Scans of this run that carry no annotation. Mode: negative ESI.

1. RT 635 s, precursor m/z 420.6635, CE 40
Tall (> 50 %) | 253.2171
Medium (10–50 %) | 78.9578 152.9947
Short (≤ 10 %) | 110.9840 167.0103

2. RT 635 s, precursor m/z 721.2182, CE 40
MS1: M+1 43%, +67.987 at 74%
Tall (> 50 %) | 281.2482
Medium (10–50 %) | 112.9845 224.8516 449.2694 517.2554
Short (≤ 10 %) | 167.0105 180.9709 229.2323 263.1207

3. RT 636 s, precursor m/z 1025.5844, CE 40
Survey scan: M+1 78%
Tall (> 50 %) | 78.9578 152.9948 267.2327
Medium (10–50 %) | 560.2977 1025.5840
Short (≤ 10 %) | 96.9686 112.9840 281.2476 421.2396

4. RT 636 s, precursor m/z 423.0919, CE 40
Tall (> 50 %) | 255.2329
Short (≤ 10 %) | 78.9578 110.9840 167.0105

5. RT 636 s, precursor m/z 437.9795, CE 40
Tall (> 50 %) | 267.2328 268.2362 269.2392
Medium (10–50 %) | 78.9577 110.9839 167.0104
Short (≤ 10 %) | 168.0139 169.0154 185.0219 270.2426

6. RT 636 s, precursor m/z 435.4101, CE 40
Tall (> 50 %) | 267.2330
Short (≤ 10 %) | 78.9578 110.9839 167.0105 268.2362

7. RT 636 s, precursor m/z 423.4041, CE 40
Tall (> 50 %) | 255.2330
Short (≤ 10 %) | 78.9578 110.9840 167.0105 256.2360

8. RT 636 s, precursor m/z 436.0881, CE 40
Tall (> 50 %) | 267.2331 268.2363
Medium (10–50 %) | 78.9578 167.0105
Short (≤ 10 %) | 110.9839 185.0210

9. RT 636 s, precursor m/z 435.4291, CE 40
Tall (> 50 %) | 267.2331
Short (≤ 10 %) | 78.9578 110.9841 167.0105 268.2363

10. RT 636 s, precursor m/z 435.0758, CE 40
Tall (> 50 %) | 267.2330
Short (≤ 10 %) | 78.9578 110.9840 167.0107

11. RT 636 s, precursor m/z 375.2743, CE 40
Tall (> 50 %) | 102.9556
Medium (10–50 %) | 112.9845 238.9310
Short (≤ 10 %) | 170.9434 238.9562 242.9807 263.7327 314.9849

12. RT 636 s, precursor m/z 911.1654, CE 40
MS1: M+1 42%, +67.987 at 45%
Tall (> 50 %) | 112.9845 267.2325
Medium (10–50 %) | 78.9580 110.9841 167.0105 180.9734 218.2677 248.9595 255.2323 316.9490 435.2507 464.2804 503.2386 593.2134 639.2159
Short (≤ 10 %) | 106.0814 571.2267 623.9755

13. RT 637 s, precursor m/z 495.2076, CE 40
Tall (> 50 %) | 267.2328
Medium (10–50 %) | 78.9578 112.9844 152.9947
Short (≤ 10 %) | 154.9729 218.2522 222.9602 268.2382 290.9483 435.2533 495.2069

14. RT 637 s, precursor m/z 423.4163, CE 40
Tall (> 50 %) | 255.2329
Short (≤ 10 %) | 78.9578 110.9840 167.0105 256.2361

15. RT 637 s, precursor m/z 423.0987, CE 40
Tall (> 50 %) | 255.2329
Short (≤ 10 %) | 78.9578 110.9840 167.0106

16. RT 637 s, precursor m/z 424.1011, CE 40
Tall (> 50 %) | 255.2328 256.2362
Medium (10–50 %) | 78.9578 110.9840 167.0104
Short (≤ 10 %) | 185.0207 217.7655 227.2009

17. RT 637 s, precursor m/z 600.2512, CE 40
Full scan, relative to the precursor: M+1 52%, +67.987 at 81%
Tall (> 50 %) | 267.2328 464.2788
Medium (10–50 %) | 78.9576 152.9946 219.9165 279.2314 532.2642 545.7690
Short (≤ 10 %) | 144.9443 154.8157 157.0396 215.1529 393.2409

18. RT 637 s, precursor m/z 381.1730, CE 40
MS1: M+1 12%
Tall (> 50 %) | 99.9247 116.9273 152.9949 381.1716
Medium (10–50 %) | 78.9577 115.9193 218.8747
Short (≤ 10 %) | 55.0291 58.0580 115.9114 137.1458 187.8660 340.9862

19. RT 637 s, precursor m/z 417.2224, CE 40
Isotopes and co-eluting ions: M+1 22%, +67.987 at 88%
Tall (> 50 %) | 112.9842 220.9170 281.2486 349.2351
Medium (10–50 %) | 267.2323 397.0030
Short (≤ 10 %) | 59.8874

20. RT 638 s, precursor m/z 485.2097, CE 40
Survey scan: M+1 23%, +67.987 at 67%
Tall (> 50 %) | 112.9843 219.0114 281.2489 349.2355
Medium (10–50 %) | 102.9552 176.9271 244.1559 280.9186 338.2935 394.8180 406.0670 469.2509

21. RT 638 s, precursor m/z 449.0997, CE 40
Tall (> 50 %) | 281.2487

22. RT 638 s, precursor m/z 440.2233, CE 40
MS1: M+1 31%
Tall (> 50 %) | 99.9244 440.2239
Medium (10–50 %) | 115.9196 155.9507 218.9375 218.9636 283.2646 284.2681
Short (≤ 10 %) | 55.9462 249.1620 369.8128

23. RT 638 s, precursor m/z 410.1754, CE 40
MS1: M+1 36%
Tall (> 50 %) | 99.9244 116.9273 218.9315 384.1981
Medium (10–50 %) | 72.0259 78.9579 108.1222 113.8424 115.9195 152.9946 206.8970 218.9673 224.8442 274.8847 281.2490 351.7544 410.1769

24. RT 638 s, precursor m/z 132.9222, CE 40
Tall (> 50 %) | 115.9195
Medium (10–50 %) | 132.9222
Short (≤ 10 %) | 100.9324 116.9195 117.9173

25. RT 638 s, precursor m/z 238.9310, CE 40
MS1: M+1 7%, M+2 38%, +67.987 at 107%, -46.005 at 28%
Tall (> 50 %) | 223.0277
Medium (10–50 %) | 102.9555
Short (≤ 10 %) | 74.9895 91.0207 112.9842 218.8215 218.8431 224.0286

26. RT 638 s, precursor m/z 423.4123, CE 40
Tall (> 50 %) | 255.2329
Medium (10–50 %) | 167.0104
Short (≤ 10 %) | 78.9578 110.9839 256.2362

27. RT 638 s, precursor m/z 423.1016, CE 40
Tall (> 50 %) | 255.2328
Short (≤ 10 %) | 78.9578 110.9839 167.0104

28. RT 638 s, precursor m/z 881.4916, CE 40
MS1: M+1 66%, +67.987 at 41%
Tall (> 50 %) | 255.2324 267.2330 435.2507
Medium (10–50 %) | 78.9578 110.9837 167.0102 217.8169 423.2518 881.4984
Short (≤ 10 %) | 205.0555 355.3482 406.7638 573.1225 596.7411

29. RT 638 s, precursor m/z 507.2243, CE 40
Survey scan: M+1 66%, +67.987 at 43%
Tall (> 50 %) | 217.9890 281.2481
Medium (10–50 %) | 78.9577 110.9843 152.9953 167.0106 267.2331 268.2360 449.2693 507.2228
Short (≤ 10 %) | 79.0299 178.9262 255.2329 277.8288 339.2109

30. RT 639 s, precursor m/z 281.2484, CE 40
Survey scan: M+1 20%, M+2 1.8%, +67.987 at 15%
Tall (> 50 %) | 281.2487
Short (≤ 10 %) | 220.0555

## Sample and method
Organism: Edwardsiella tarda
Instrument: Agilent 6470A
Preparation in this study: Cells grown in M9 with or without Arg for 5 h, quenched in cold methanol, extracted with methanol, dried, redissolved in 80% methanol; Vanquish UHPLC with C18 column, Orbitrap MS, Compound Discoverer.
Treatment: control (no arginine)
Strain: ATCC 15947
Material: Bacterial cells
Time: 5 h
Medium: M9 minimal medium
Title: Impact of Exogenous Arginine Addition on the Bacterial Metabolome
